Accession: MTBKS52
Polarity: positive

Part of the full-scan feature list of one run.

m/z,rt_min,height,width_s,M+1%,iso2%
566.560,15.86,1.9e2,6,-,-
592.571,15.86,1.7e2,4,-,-
596.598,15.86,1.2e2,10,-,-
184.989,15.86,1.0e2,12,-,-
616.575,15.86,1.1e2,11,-,-
638.642,15.86,1.0e2,6,-,-
564.546,15.87,1.9e2,53,-,-
568.583,15.87,1.3e2,5,-,-
582.588,15.88,1.1e2,5,-,-
536.516,15.89,1.4e2,50,-,-
574.534,15.89,1.0e2,4,-,-
588.544,15.90,1.2e2,9,-,-
540.536,15.90,1.0e2,5,-,-
548.507,15.91,1.1e2,5,-,-
540.550,15.91,1.1e2,10,-,-
580.579,15.92,1.9e2,32,-,-
620.615,15.92,1.5e2,7,-,-
610.623,15.92,1.2e2,5,-,-
568.566,15.93,1.4e2,9,-,-
552.550,15.95,1.8e2,8,-,-
608.612,15.95,1.4e2,17,-,-
550.533,15.95,1.4e2,9,-,-
646.627,15.95,1.1e2,17,-,-
594.587,15.96,1.6e2,12,-,-
592.573,15.97,1.8e2,6,-,-
568.575,15.97,1.4e2,4,-,-
630.596,15.97,9.8e1,10,-,-
566.559,15.97,1.7e2,5,-,-
578.558,15.99,1.7e2,4,-,-
538.532,15.99,1.4e2,13,-,-
562.539,15.99,1.2e2,3,-,-
582.598,16.00,1.3e2,8,-,-
608.597,16.00,1.3e2,3,-,-
554.559,16.00,1.3e2,5,-,-
648.641,16.02,1.3e2,46,-,-
550.524,16.02,1.2e2,11,-,-
310.309,16.02,3.5e2,4,-,-
602.555,16.02,1.0e2,3,-,-
580.576,16.03,1.8e2,16,60,-
606.593,16.03,1.6e2,22,-,-
578.568,16.04,1.8e2,4,-,-
576.547,16.05,1.5e2,67,-,-
604.579,16.05,1.4e2,33,-,-
524.515,16.05,1.3e2,21,-,-
566.568,16.07,1.9e2,6,-,-
574.521,16.07,1.1e2,5,-,-
562.539,16.08,1.3e2,3,-,-
630.590,16.08,1.1e2,21,-,-
590.562,16.08,1.7e2,65,-,-
588.541,16.08,1.1e2,5,-,-
634.631,16.09,1.5e2,14,-,-
632.608,16.09,1.3e2,28,-,-
616.582,16.09,1.0e2,5,-,-
606.597,16.10,1.8e2,5,-,-
602.567,16.11,1.1e2,5,-,-
593.586,16.11,9.6e1,6,-,-
582.592,16.12,1.6e2,8,-,-
548.517,16.13,9.8e1,5,-,-
636.639,16.13,1.3e2,18,-,-
650.649,16.13,1.1e2,20,-,-
660.641,16.13,9.8e1,8,-,-
592.579,16.14,1.8e2,12,-,-
566.558,16.15,1.8e2,12,-,-
620.613,16.15,1.5e2,10,-,-
648.642,16.15,1.3e2,6,-,-
596.602,16.16,1.2e2,16,-,-
610.615,16.16,1.1e2,12,-,-
550.527,16.17,1.3e2,4,-,-
336.328,16.18,1.1e2,3,-,-
568.570,16.19,1.4e2,18,-,-
101.070,16.19,1.4e2,10,-,-
632.607,16.19,1.3e2,9,-,-
554.562,16.20,1.3e2,9,-,-
622.622,16.21,1.3e2,12,-,-
526.525,16.21,1.0e2,15,-,-
550.531,16.22,1.5e2,16,-,-
406.329,16.22,9.6e1,13,-,-
522.500,16.23,9.7e1,17,-,-
548.510,16.24,1.0e2,8,-,-
634.623,16.26,1.5e2,13,-,-
588.543,16.26,1.0e2,11,-,-
593.565,16.26,9.9e1,9,-,-
658.620,16.26,9.6e1,17,-,-
608.606,16.27,1.6e2,19,-,-
568.580,16.27,1.4e2,5,-,-
596.605,16.27,1.3e2,8,-,-
593.578,16.28,9.6e1,9,-,-
618.596,16.29,1.5e2,4,-,-
552.543,16.30,1.5e2,19,-,-
579.564,16.30,1.0e2,11,-,-
576.541,16.30,1.2e2,3,-,-
580.578,16.31,1.7e2,15,-,-
620.608,16.31,1.5e2,21,-,-
144.986,16.31,1.1e2,36,-,-
562.534,16.32,1.1e2,8,-,-
554.557,16.33,1.3e2,8,-,-
662.661,16.33,9.9e1,4,-,-
582.590,16.34,1.3e2,3,-,-
606.593,16.35,1.7e2,20,-,-
592.577,16.35,1.7e2,32,-,-
540.535,16.35,1.1e2,5,-,-
590.557,16.36,1.4e2,15,-,-
646.625,16.37,1.2e2,19,-,-
662.650,16.37,1.1e2,7,-,-
650.646,16.38,1.1e2,15,-,-
610.625,16.38,1.1e2,6,-,-
636.632,16.38,1.1e2,13,-,-
536.519,16.38,1.0e2,18,-,-
588.550,16.38,1.0e2,11,-,-
634.617,16.40,1.2e2,6,-,-
101.070,16.41,1.8e2,58,-,-
632.604,16.41,1.3e2,4,-,-
596.605,16.43,1.1e2,5,-,-
627.190,16.46,9.9e1,3,-,-
615.146,16.47,3.2e2,11,-,-
610.181,16.48,2.3e3,10,54,42
604.577,16.48,1.5e2,25,-,-
646.612,16.49,1.0e2,3,-,-
624.199,16.50,5.2e2,9,61,-
617.135,16.50,1.2e2,10,-,-
616.147,16.51,1.8e2,10,-,-
578.559,16.51,1.5e2,12,-,-
634.624,16.52,1.2e2,3,-,-
602.560,16.52,1.1e2,11,-,-
644.608,16.53,9.7e1,3,-,-
596.601,16.54,1.2e2,5,-,-
618.594,16.56,1.4e2,6,-,-
552.548,16.56,1.2e2,10,-,-
578.568,16.57,1.5e2,7,61,-
582.591,16.57,1.4e2,13,-,-
590.556,16.57,1.2e2,4,-,-
552.540,16.57,1.2e2,10,-,-
662.646,16.57,1.1e2,6,-,-
568.571,16.58,1.4e2,14,-,-
638.644,16.58,1.0e2,12,-,-
660.630,16.59,9.9e1,7,-,-
610.601,16.59,9.7e1,5,-,-
593.575,16.61,1.1e2,13,-,-
581.575,16.63,1.0e2,9,-,-
158.967,16.63,9.9e1,3,-,-
620.600,16.64,1.5e2,4,-,-
413.263,16.66,1.7e3,4,-,-
414.272,16.66,5.2e2,4,-,-
391.284,16.66,4.6e2,3,25,-
606.595,16.66,1.6e2,16,-,-
630.594,16.66,9.8e1,5,-,-
660.643,16.66,9.6e1,6,-,-
149.027,16.67,1.3e2,4,-,-
562.530,16.68,1.0e2,7,-,-
393.295,16.68,5.0e2,4,30,-
648.631,16.68,1.3e2,10,-,-
662.656,16.68,1.0e2,5,-,-
664.669,16.69,1.2e2,7,-,-
609.598,16.71,9.6e1,5,-,-
634.626,16.72,1.4e2,9,-,-
638.634,16.73,1.0e2,6,-,-
620.605,16.74,1.4e2,4,-,-
578.557,16.74,1.4e2,5,-,-
650.661,16.74,1.2e2,5,-,-
226.955,16.75,1.8e2,5,-,-
664.657,16.75,1.0e2,7,-,-
580.579,16.76,1.5e2,9,-,-
582.591,16.76,1.2e2,7,-,-
621.610,16.77,1.1e2,8,-,-
662.655,16.78,1.2e2,5,-,-
554.559,16.78,1.1e2,6,-,-
596.608,16.79,1.3e2,6,-,-
632.605,16.80,1.2e2,20,-,-
593.570,16.80,1.0e2,6,-,-
674.658,16.80,9.6e1,10,-,-
604.583,16.81,1.4e2,5,-,-
636.636,16.81,1.3e2,25,-,-
552.543,16.81,1.3e2,4,-,-
607.581,16.81,1.0e2,6,-,-
618.591,16.82,1.4e2,9,-,-
536.161,16.83,2.0e2,6,-,-
608.606,16.84,1.6e2,33,-,-
566.557,16.84,1.3e2,5,-,-
610.624,16.84,1.2e2,5,-,-
580.586,16.84,1.5e2,3,-,-
620.603,16.85,1.6e2,8,-,-
552.549,16.85,1.3e2,7,-,-
550.529,16.85,1.2e2,13,-,-
566.567,16.86,1.4e2,4,-,-
650.646,16.86,1.2e2,9,-,-
548.517,16.86,9.6e1,6,-,-
393.296,16.87,3.2e2,5,-,-
576.547,16.87,1.3e2,9,-,-
607.597,16.87,9.9e1,4,-,-
590.560,16.88,1.4e2,23,-,-
538.532,16.88,1.1e2,13,-,-
554.554,16.88,1.0e2,6,-,-
632.601,16.90,1.3e2,6,-,-
582.586,16.90,1.3e2,6,-,-
602.562,16.90,1.1e2,6,-,-
676.663,16.90,1.0e2,17,-,-
648.627,16.90,1.1e2,6,-,-
604.574,16.91,1.3e2,6,-,-
606.587,16.92,1.6e2,4,-,-
605.575,16.94,1.1e2,13,-,-
595.590,16.94,9.6e1,7,-,-
634.619,16.95,1.8e2,15,-,-
568.561,16.95,1.2e2,6,-,-
664.652,16.95,1.1e2,5,-,-
616.573,16.95,1.1e2,11,-,-
658.622,16.95,1.0e2,7,-,-
540.537,16.95,9.9e1,5,-,-
593.570,16.95,1.2e2,6,-,-
552.539,16.96,1.3e2,5,-,-
644.613,16.96,1.1e2,5,-,-
339.337,16.99,1.8e3,2,-,-
321.317,16.99,3.2e2,5,-,-
340.358,16.99,2.6e2,4,-,-
676.675,16.99,2.3e2,11,-,-
566.569,16.99,1.4e2,5,-,-
360.329,16.99,1.3e2,4,-,-
250.179,17.00,5.0e2,3,17,-
675.674,17.00,2.9e2,3,-,-
312.328,17.01,1.3e2,3,-,-
660.643,17.01,1.1e2,6,-,-
226.956,17.03,1.9e2,15,-,-
609.610,17.03,1.0e2,5,-,-
632.602,17.04,1.5e2,3,-,-
562.527,17.04,1.3e2,9,-,-
678.681,17.04,1.1e2,7,-,-
688.664,17.04,1.0e2,4,-,-
595.593,17.05,1.2e2,6,-,-
617.575,17.05,1.0e2,5,-,-
590.563,17.06,1.7e2,9,-,-
652.649,17.06,1.4e2,11,-,-
593.569,17.06,1.3e2,6,-,-
644.603,17.06,1.3e2,16,-,-
647.607,17.06,1.2e2,4,-,-
635.611,17.06,1.1e2,9,-,-
704.684,17.06,9.9e1,6,-,-
589.541,17.06,9.9e1,5,-,-
580.571,17.07,2.0e2,12,-,-
604.581,17.07,1.7e2,12,-,-
609.601,17.07,1.4e2,6,-,-
554.558,17.07,1.3e2,5,-,-
632.609,17.08,1.9e2,11,-,-
582.595,17.08,1.7e2,5,-,-
576.546,17.08,1.7e2,10,-,-
618.590,17.08,1.6e2,13,-,-
660.639,17.08,1.6e2,9,-,-
674.642,17.08,1.2e2,3,-,-
579.555,17.08,1.2e2,13,-,-
678.661,17.08,1.1e2,3,-,-
602.561,17.09,1.5e2,12,-,-
562.535,17.09,1.4e2,10,-,-
658.627,17.09,1.3e2,10,-,-
633.598,17.09,1.3e2,13,-,-
548.513,17.09,1.2e2,7,-,-
603.553,17.09,1.1e2,4,-,-
686.646,17.09,1.1e2,4,-,-
565.547,17.09,1.0e2,9,-,-
592.579,17.10,2.1e2,28,-,-
594.599,17.10,2.0e2,5,-,-
664.668,17.10,1.4e2,11,-,-
624.631,17.10,1.3e2,10,-,-
622.618,17.11,2.2e2,16,-,-
620.610,17.11,2.1e2,7,-,-
534.501,17.12,1.1e2,17,-,-
608.603,17.12,2.1e2,25,-,-
580.577,17.12,1.9e2,16,-,-
524.514,17.12,1.2e2,21,-,-
601.537,17.12,1.0e2,4,-,-
647.621,17.13,1.2e2,4,-,-
763.522,17.14,5.8e2,6,-,-
636.632,17.14,1.8e2,15,-,-
582.587,17.14,1.6e2,10,-,-
651.629,17.14,1.1e2,4,-,-
742.501,17.15,6.8e2,6,49,-
662.647,17.15,1.6e2,21,-,-
692.678,17.15,1.1e2,6,-,-
560.510,17.15,9.6e1,6,-,-
685.437,17.16,1.4e3,5,45,14
764.533,17.16,6.0e2,8,38,-
694.496,17.16,5.5e2,6,-,-
663.457,17.16,5.0e2,6,52,-
708.513,17.16,3.7e2,6,-,-
695.511,17.16,2.9e2,4,-,-
538.526,17.16,1.6e2,4,-,-
638.644,17.16,1.5e2,5,-,-
652.657,17.16,1.4e2,5,-,-
595.580,17.16,1.3e2,4,-,-
610.621,17.17,1.4e2,5,-,-
621.601,17.17,1.3e2,5,-,-
750.532,17.17,2.4e2,7,66,-
618.593,17.17,1.7e2,6,-,-
554.551,17.17,1.3e2,4,-,-
594.590,17.18,2.2e2,9,-,-
634.624,17.18,2.1e2,29,-,-
608.612,17.18,2.0e2,4,-,-
596.603,17.18,1.8e2,17,-,-
540.543,17.18,1.3e2,13,-,-
685.191,17.18,1.2e2,4,-,-
581.582,17.18,1.0e2,4,-,-
606.591,17.19,2.1e2,35,-,-
566.560,17.19,1.9e2,37,-,-
430.915,17.19,1.7e2,19,-,-
538.534,17.19,1.4e2,5,-,-
661.643,17.19,1.1e2,4,-,-
663.674,17.19,1.1e2,5,-,-
622.623,17.20,2.0e2,16,-,-
698.219,17.20,1.4e2,8,56,50
567.560,17.20,1.2e2,4,-,-
522.498,17.20,1.1e2,17,-,-
675.649,17.20,1.0e2,6,-,-
362.932,17.20,9.8e1,8,-,-
620.605,17.21,2.1e2,14,-,-
684.208,17.21,2.0e2,9,-,-
650.647,17.21,1.7e2,10,-,-
430.912,17.21,1.4e2,6,-,-
678.683,17.21,1.3e2,3,-,-
686.201,17.21,1.1e2,6,-,-
617.576,17.21,1.0e2,7,-,-
421.331,17.22,2.7e2,13,-,-
645.606,17.22,1.1e2,10,-,-
565.549,17.22,9.9e1,5,-,-
648.635,17.23,1.9e2,37,-,-
568.576,17.23,1.5e2,5,-,-
685.211,17.23,1.4e2,5,-,-
595.591,17.23,1.3e2,9,-,-
526.525,17.23,1.3e2,18,42,-
674.647,17.24,1.4e2,11,-,-
623.614,17.24,1.2e2,10,-,-
565.537,17.24,1.1e2,10,-,-
718.698,17.24,1.0e2,5,-,-
686.664,17.24,1.0e2,11,-,-
605.573,17.25,1.3e2,21,-,-
562.534,17.25,1.3e2,6,-,-
603.556,17.25,1.1e2,7,-,-
642.587,17.25,1.0e2,6,-,-
538.526,17.27,1.5e2,13,-,-
616.578,17.27,1.4e2,21,-,-
602.558,17.27,1.3e2,7,-,-
588.546,17.27,1.3e2,6,-,-
633.606,17.27,1.2e2,10,-,-
662.657,17.28,1.6e2,11,-,-
688.664,17.28,1.3e2,6,-,-
614.567,17.28,1.0e2,7,-,-
560.517,17.28,1.1e2,9,-,-
606.596,17.29,2.3e2,7,-,-
562.525,17.29,1.4e2,14,-,-
399.313,17.29,9.9e1,4,-,-
550.530,17.30,1.5e2,26,-,-
644.608,17.30,1.5e2,12,-,-
537.392,17.30,1.4e2,6,-,-
621.609,17.30,1.4e2,7,-,-
577.546,17.30,1.1e2,31,-,-
604.581,17.31,1.7e2,5,-,-
676.657,17.31,1.5e2,5,-,-
524.522,17.31,1.1e2,6,-,-
673.630,17.31,1.1e2,7,-,-
647.629,17.31,1.0e2,5,-,-
576.543,17.32,1.7e2,18,-,-
548.512,17.32,1.3e2,9,-,-
594.591,17.33,2.0e2,10,-,-
622.615,17.33,2.0e2,4,-,-
564.547,17.33,1.7e2,37,-,-
660.638,17.33,1.6e2,13,-,-
676.668,17.33,1.3e2,9,-,-
650.645,17.34,1.6e2,5,-,-
692.690,17.34,1.1e2,8,-,-
526.521,17.34,1.1e2,6,-,-
686.655,17.34,1.0e2,4,-,-
564.541,17.34,1.7e2,13,-,-
661.625,17.35,1.2e2,6,-,-
592.575,17.36,2.1e2,24,-,-
590.564,17.37,1.7e2,24,-,-
650.653,17.37,1.7e2,23,-,-
610.626,17.37,1.7e2,4,-,-
646.621,17.37,1.6e2,50,-,-
554.561,17.37,1.5e2,12,-,-
638.639,17.37,1.4e2,8,-,-
603.560,17.37,1.1e2,5,-,-
607.588,17.38,1.4e2,25,-,-
630.592,17.38,1.3e2,3,-,-
649.638,17.38,1.3e2,5,-,-
670.629,17.38,9.9e1,14,-,-
677.646,17.38,9.9e1,4,-,-
593.568,17.39,1.3e2,5,-,-
602.552,17.39,1.3e2,3,-,-
619.593,17.39,1.2e2,10,-,-
654.614,17.39,1.1e2,3,-,-
591.557,17.39,1.2e2,9,-,-
656.610,17.39,1.0e2,3,-,-
632.601,17.40,2.0e2,14,-,-
662.653,17.40,1.7e2,14,-,-
638.651,17.40,1.4e2,6,-,-
619.581,17.40,1.2e2,9,-,-
574.524,17.40,1.2e2,19,-,-
565.549,17.40,1.1e2,6,-,-
522.504,17.40,1.0e2,8,-,-
665.654,17.40,9.7e1,9,-,-
618.591,17.41,1.8e2,27,-,-
644.593,17.41,1.3e2,4,-,-
608.609,17.42,2.0e2,12,-,-
632.613,17.42,1.8e2,5,-,-
